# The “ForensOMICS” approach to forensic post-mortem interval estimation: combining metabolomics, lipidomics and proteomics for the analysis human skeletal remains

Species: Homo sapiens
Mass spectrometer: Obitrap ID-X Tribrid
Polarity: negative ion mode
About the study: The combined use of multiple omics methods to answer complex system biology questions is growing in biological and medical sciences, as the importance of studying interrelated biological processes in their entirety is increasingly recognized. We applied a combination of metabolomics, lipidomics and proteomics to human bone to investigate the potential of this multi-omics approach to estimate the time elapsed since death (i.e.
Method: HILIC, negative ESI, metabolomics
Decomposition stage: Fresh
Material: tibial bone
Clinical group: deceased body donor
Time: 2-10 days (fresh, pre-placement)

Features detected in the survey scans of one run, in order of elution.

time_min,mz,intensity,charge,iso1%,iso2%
10.57,948.755,1.6e5,-,-,-
10.59,973.767,9.0e4,-,-,-
10.60,698.620,9.4e4,1,48,40
10.60,766.690,8.1e4,1,62,15
10.63,974.770,5.6e4,-,-,-
10.64,740.675,1.2e5,1,45,12
10.64,686.620,6.8e4,1,37,35
10.66,899.707,8.3e4,1,67,-
10.67,770.685,5.9e4,1,55,-
10.67,929.729,5.2e4,1,38,-
10.68,738.659,6.6e4,1,45,-
10.70,797.506,9.4e4,-,-,-
10.74,901.708,4.0e4,-,-,-
10.74,356.922,4.0e4,-,-,-
10.76,978.758,1.6e5,-,-,-
10.80,977.757,1.0e5,-,-,-
10.84,877.553,4.6e4,1,71,-
10.84,998.686,4.0e4,-,-,-
10.87,798.509,6.3e4,1,59,-
10.88,754.690,6.1e4,1,73,-
10.88,710.664,5.3e4,1,51,-
10.90,945.772,5.0e4,1,64,-
10.91,784.701,1.3e5,1,47,17
10.91,949.767,7.7e4,1,75,-
10.91,774.672,4.2e4,1,52,44
10.92,832.563,1.0e5,1,43,-
10.92,680.654,1.0e5,1,51,-
10.95,712.636,9.7e4,1,53,44
10.96,975.783,3.8e4,-,-,-
11.00,753.545,2.1e5,1,57,57
11.02,831.561,1.6e5,-,-,-
11.07,794.722,7.5e4,1,61,17
11.07,694.669,3.9e4,1,52,-
11.09,820.737,7.6e4,1,51,-
11.10,927.738,5.3e4,-,-,-
11.11,938.769,8.8e4,1,31,-
11.12,954.757,1.3e5,1,76,38
11.12,981.773,4.3e4,1,50,-
11.14,768.706,1.1e5,1,68,13
11.14,990.800,8.1e4,1,38,-
11.14,724.680,7.4e4,1,46,-
11.14,846.752,1.1e5,1,49,15
11.14,798.716,4.9e4,1,56,-
11.16,766.690,4.6e4,1,52,-
11.24,823.615,7.4e4,1,49,-
11.27,875.611,7.2e4,-,-,-
11.27,855.558,4.1e4,-,-,-
11.30,825.584,8.3e4,-,-,-
11.30,911.677,6.0e4,-,-,-
11.30,820.736,5.8e4,1,47,-
11.31,846.752,4.7e4,-,-,-
11.31,834.755,4.1e4,-,-,-
11.32,844.631,7.2e4,1,70,35
11.32,919.597,6.5e4,1,91,55
11.32,945.644,5.7e4,-,-,-
11.33,822.611,1.1e5,-,-,-
11.35,910.680,5.9e4,-,-,-
11.35,894.649,4.3e4,1,74,37
11.36,782.721,6.0e4,1,54,-
11.36,738.695,3.9e4,1,50,-
11.37,572.849,1.0e5,-,-,-
11.39,812.731,5.4e4,1,52,-
11.45,750.695,4.0e4,1,58,-
11.53,822.752,1.2e5,1,68,20
11.56,838.739,4.1e4,1,72,49
11.60,752.711,5.5e4,1,66,-
11.61,796.737,7.8e4,1,54,-
11.61,424.909,5.4e4,-,-,-
11.68,638.831,6.1e4,-,-,-
11.68,492.897,4.7e4,-,-,-
11.72,562.820,4.0e4,-,-,-
11.74,530.368,6.0e4,2,48,-
11.75,648.368,6.8e4,1,54,-
11.75,726.384,5.1e4,-,-,-
11.75,848.670,4.6e4,-,-,-
11.75,946.648,4.5e4,-,-,-
11.76,374.905,8.4e4,-,-,-
11.76,439.282,7.5e4,-,-,-
11.76,482.331,7.3e4,-,-,-
11.76,718.853,5.8e4,-,-,-
11.76,867.631,2.2e5,1,81,67
11.76,576.861,1.7e5,-,-,-
11.76,909.677,1.2e5,1,67,-
11.76,634.820,6.9e4,-,-,-
11.76,848.767,5.5e4,1,55,-
11.76,706.818,5.0e4,-,-,-
11.76,494.833,4.3e4,-,-,-
11.76,646.853,4.0e4,-,-,-
11.76,1078.838,3.9e4,1,59,-
11.76,684.337,3.9e4,-,-,-
11.77,369.239,1.8e5,1,23,-
11.77,582.878,1.6e5,-,-,-
11.77,559.344,1.4e5,1,36,-
11.77,650.866,1.0e5,1,13,-
11.77,825.584,1.0e5,-,-,-
11.77,510.879,6.9e4,-,-,-
11.77,827.584,6.9e4,1,68,-
11.77,912.678,4.9e4,-,-,-
11.78,640.837,6.7e4,-,-,-
11.78,977.758,6.0e4,1,84,-
11.78,438.872,4.7e4,-,-,-
11.78,708.824,4.5e4,-,-,-
11.79,481.329,2.0e5,-,-,-
11.79,644.849,1.3e5,-,-,-
11.79,442.892,9.9e4,-,-,-
11.79,508.347,7.6e4,-,-,-
11.79,588.895,6.5e4,-,-,-
11.79,780.823,4.7e4,-,-,-
11.79,606.321,4.4e4,-,-,-
11.80,508.874,2.0e5,-,-,-
11.80,712.836,7.8e4,-,-,-
11.80,911.677,7.4e4,-,-,-
11.80,483.326,7.3e4,1,35,-
11.80,826.586,6.9e4,-,-,-
11.80,945.644,6.6e4,-,-,-
11.80,566.833,6.6e4,-,-,-
11.80,498.845,6.3e4,-,-,-
11.80,411.268,4.4e4,-,-,-
11.81,520.908,1.0e5,-,-,-
11.81,894.650,5.6e4,1,72,40
11.82,578.866,5.8e4,-,-,-
11.82,702.807,5.4e4,-,-,-
11.82,506.860,4.0e4,-,-,-
11.83,504.863,1.2e5,-,-,-
11.86,502.857,4.0e4,-,-,-
12.09,780.742,3.9e4,1,68,-
12.11,566.833,7.3e4,-,-,-
12.12,370.885,5.2e4,-,-,-
12.12,506.860,4.4e4,-,-,-
12.13,492.897,4.6e4,-,-,-
12.14,640.837,8.2e4,-,-,-
12.16,442.892,9.6e4,-,-,-
12.16,903.599,3.9e4,-,-,-
12.16,426.846,3.8e4,-,-,-
12.20,708.824,5.4e4,-,-,-
12.22,520.908,1.0e5,-,-,-
12.22,572.849,1.0e5,-,-,-
12.22,702.807,5.7e4,-,-,-
12.22,638.831,5.4e4,-,-,-
12.22,530.368,5.1e4,-,-,-
12.22,568.834,4.0e4,-,-,-
12.23,482.331,6.7e4,-,-,-
12.23,894.649,6.4e4,-,-,-
12.23,517.298,6.0e4,-,-,-
12.23,780.823,5.0e4,-,-,-
12.23,755.543,4.4e4,-,-,-
12.23,684.337,3.9e4,1,51,-
12.23,504.863,1.4e5,1,8,-
12.23,712.836,8.4e4,-,-,-
12.24,562.820,4.8e4,-,-,-
12.26,369.239,1.9e5,-,-,-
12.26,582.878,1.7e5,1,13,-
12.26,909.677,1.2e5,1,71,68
12.26,439.282,8.0e4,1,28,-
12.26,508.348,7.4e4,1,33,-
12.26,634.820,7.1e4,1,16,-
12.26,483.326,6.9e4,1,38,-
12.26,588.895,6.5e4,-,-,-
12.26,1120.885,4.3e4,-,-,-
12.26,774.805,4.2e4,-,-,-
12.26,606.322,4.1e4,-,-,-
12.26,409.289,4.1e4,-,-,-
12.27,368.888,1.8e5,1,7,-
12.27,576.861,1.7e5,-,-,-
12.27,644.849,1.3e5,-,-,-
12.27,795.592,1.3e5,1,58,55
12.27,650.866,1.1e5,-,-,-
12.27,825.584,9.9e4,1,69,72
12.27,510.879,7.8e4,-,-,-
12.27,648.368,6.2e4,1,49,44
12.27,570.843,5.8e4,-,-,-
12.27,895.653,4.9e4,1,57,-
12.27,997.684,4.8e4,-,-,-
12.27,706.818,4.7e4,-,-,-
12.28,481.329,1.9e5,-,-,-
12.28,368.245,1.1e5,-,-,-
12.28,870.631,9.2e4,1,40,-
12.28,753.545,7.5e4,1,62,-
12.28,977.758,6.4e4,1,86,56
12.28,411.268,4.4e4,-,-,-
12.28,559.344,1.3e5,1,44,-
12.28,945.645,6.8e4,1,69,44
12.28,873.607,5.7e4,1,77,-
12.28,726.384,4.7e4,1,53,-
12.28,370.242,4.5e4,-,-,-
12.28,617.353,4.5e4,1,44,-
12.28,831.561,3.9e4,1,68,-
12.29,374.905,9.9e4,-,-,-
12.29,498.846,7.0e4,-,-,-
12.29,718.853,6.7e4,-,-,-
12.29,412.121,5.8e4,-,-,-
12.29,578.866,5.7e4,-,-,-
12.29,438.872,4.8e4,-,-,-
12.29,494.834,4.7e4,-,-,-
12.30,436.875,1.3e5,-,-,-
12.31,452.921,1.7e5,-,-,-
12.31,430.858,5.8e4,-,-,-
12.37,359.261,5.3e4,1,23,-
12.42,901.746,6.4e4,1,61,25
12.42,927.762,5.5e4,1,69,29
12.54,508.874,1.9e5,-,-,-
12.56,576.861,1.7e5,-,-,-
12.56,452.921,1.7e5,-,-,-
12.57,412.121,6.5e4,-,-,-
12.58,566.833,7.7e4,-,-,-
12.59,582.878,1.8e5,1,11,-
12.59,492.897,4.1e4,-,-,-
12.60,358.859,4.2e4,-,-,-
12.61,368.888,1.6e5,-,-,-
12.62,644.849,1.2e5,-,-,-
12.62,570.843,4.8e4,-,-,-
12.62,560.884,3.9e4,-,-,-
12.63,430.858,5.9e4,-,-,-
12.63,562.820,4.9e4,-,-,-
12.66,442.892,1.0e5,-,-,-
12.66,368.081,5.7e4,-,-,-
12.67,712.836,8.6e4,1,20,-
12.67,634.820,7.1e4,-,-,-
12.67,718.853,7.0e4,-,-,-
12.67,530.368,5.4e4,-,-,-
12.67,780.823,5.0e4,-,-,-
12.67,997.683,4.0e4,1,64,-
12.67,1062.829,4.0e4,-,-,-
12.68,795.592,1.1e5,1,62,-
12.68,483.326,8.7e4,-,-,-
12.68,498.846,6.9e4,-,-,-
12.68,578.866,6.0e4,-,-,-
12.68,646.853,5.3e4,-,-,-
12.68,506.860,5.0e4,-,-,-
12.68,438.872,4.9e4,-,-,-
12.68,494.834,4.9e4,-,-,-
12.68,568.834,4.7e4,-,-,-
12.68,574.847,4.4e4,-,-,-
12.69,369.239,2.1e5,-,-,-
12.69,559.344,1.4e5,1,44,14
12.69,911.677,1.1e5,-,-,-
12.69,508.348,9.0e4,-,-,-
12.69,894.649,7.0e4,1,79,-
12.69,482.331,6.7e4,-,-,-
12.69,517.298,6.5e4,-,-,-
12.69,873.607,5.4e4,1,76,36
12.69,1192.924,4.7e4,-,-,-
12.69,726.385,4.5e4,-,-,-
12.69,681.506,4.1e4,1,39,-
12.70,945.646,8.7e4,1,72,32
12.70,648.368,5.4e4,-,-,-
12.71,394.261,9.2e4,1,23,-
12.71,439.282,8.9e4,1,33,-
12.71,588.895,6.8e4,-,-,-
12.71,708.824,5.6e4,-,-,-
12.71,630.807,4.3e4,-,-,-
12.71,1077.835,4.0e4,-,-,-
12.71,1049.797,4.0e4,1,57,-
12.72,481.329,2.2e5,-,-,-
12.72,977.758,9.5e4,1,93,80
12.72,409.289,4.2e4,-,-,-
12.73,504.863,1.4e5,-,-,-
12.73,776.811,4.7e4,-,-,-
12.73,770.794,4.4e4,-,-,-
12.73,987.693,4.3e4,-,-,-
12.73,936.696,4.1e4,-,-,-
12.74,909.677,1.7e5,1,68,-
12.74,520.908,1.1e5,-,-,-
12.74,572.849,1.0e5,1,12,-
12.74,374.905,9.8e4,-,-,-
12.74,753.545,7.8e4,1,58,56
12.74,370.885,6.0e4,-,-,-
12.74,706.818,5.9e4,-,-,-
12.74,797.591,5.6e4,-,-,-
12.74,411.268,5.4e4,1,23,40
12.74,370.242,4.2e4,-,-,-
12.75,436.875,1.4e5,-,-,-
12.75,650.866,1.1e5,-,-,-
12.75,640.837,9.1e4,-,-,-
12.75,510.879,8.3e4,-,-,-
12.75,881.662,7.0e4,1,28,-
12.75,912.679,6.5e4,-,-,-
12.75,638.830,6.5e4,-,-,-
12.75,702.807,5.4e4,-,-,-
12.75,426.846,4.3e4,-,-,-
12.75,636.821,4.0e4,-,-,-
12.76,500.848,4.0e4,-,-,-
12.96,424.909,4.2e4,1,30,-
13.03,945.646,7.8e4,-,-,-
13.04,894.650,6.2e4,1,69,37
13.05,409.289,5.2e4,-,-,-
13.05,871.631,4.0e4,1,44,-
13.07,979.672,1.1e5,-,-,-
13.07,946.648,6.3e4,-,-,-
13.15,795.592,1.1e5,1,69,-
13.15,753.545,8.1e4,-,-,-
13.16,909.678,2.1e5,-,-,-
13.17,483.326,1.1e5,-,-,-
13.17,987.693,5.9e4,1,85,42
13.17,1092.846,5.3e4,-,-,-
13.17,980.760,5.1e4,-,-,-
13.17,981.675,4.9e4,-,-,-
13.18,911.677,1.4e5,1,54,-
13.19,797.591,6.4e4,1,53,-
13.19,923.709,6.1e4,1,22,-
13.19,755.544,4.7e4,-,-,-
13.20,439.282,1.0e5,-,-,-
13.20,978.761,1.0e5,-,-,-
13.20,936.696,5.6e4,1,81,42
13.20,1049.797,4.8e4,1,80,97
13.20,1093.845,4.3e4,1,56,-
13.21,910.680,1.6e5,-,-,-
13.23,977.758,1.3e5,-,-,-
13.23,508.348,8.8e4,1,38,-
13.23,979.758,8.7e4,-,-,-
13.23,754.547,5.4e4,-,-,-
13.23,1091.844,5.2e4,-,-,-
13.23,766.781,3.9e4,-,-,-
13.24,873.608,6.6e4,-,-,-
13.47,937.699,5.1e4,-,-,-
13.51,988.696,6.9e4,-,-,-
13.51,1056.776,4.1e4,-,-,-
13.56,909.677,2.4e5,-,-,-
13.60,987.693,6.9e4,-,-,-
13.60,913.678,5.0e4,-,-,-
13.60,1078.837,4.2e4,-,-,-
13.61,910.680,1.8e5,1,92,-
13.69,912.678,8.7e4,-,-,-
13.69,936.696,6.4e4,-,-,-
13.69,1121.885,4.5e4,-,-,-
13.80,1077.834,6.1e4,-,-,-
13.84,977.757,1.8e5,-,-,-
13.91,990.791,4.1e4,-,-,-
13.98,987.786,2.3e5,-,-,-
13.98,979.758,1.1e5,1,66,-
14.02,988.789,1.6e5,1,53,-
14.10,978.760,1.4e5,-,-,-
14.12,1109.854,4.8e4,-,-,-
14.25,1120.884,7.8e4,-,-,-
14.36,1119.881,8.5e4,-,-,-
14.39,1110.857,4.2e4,1,81,61
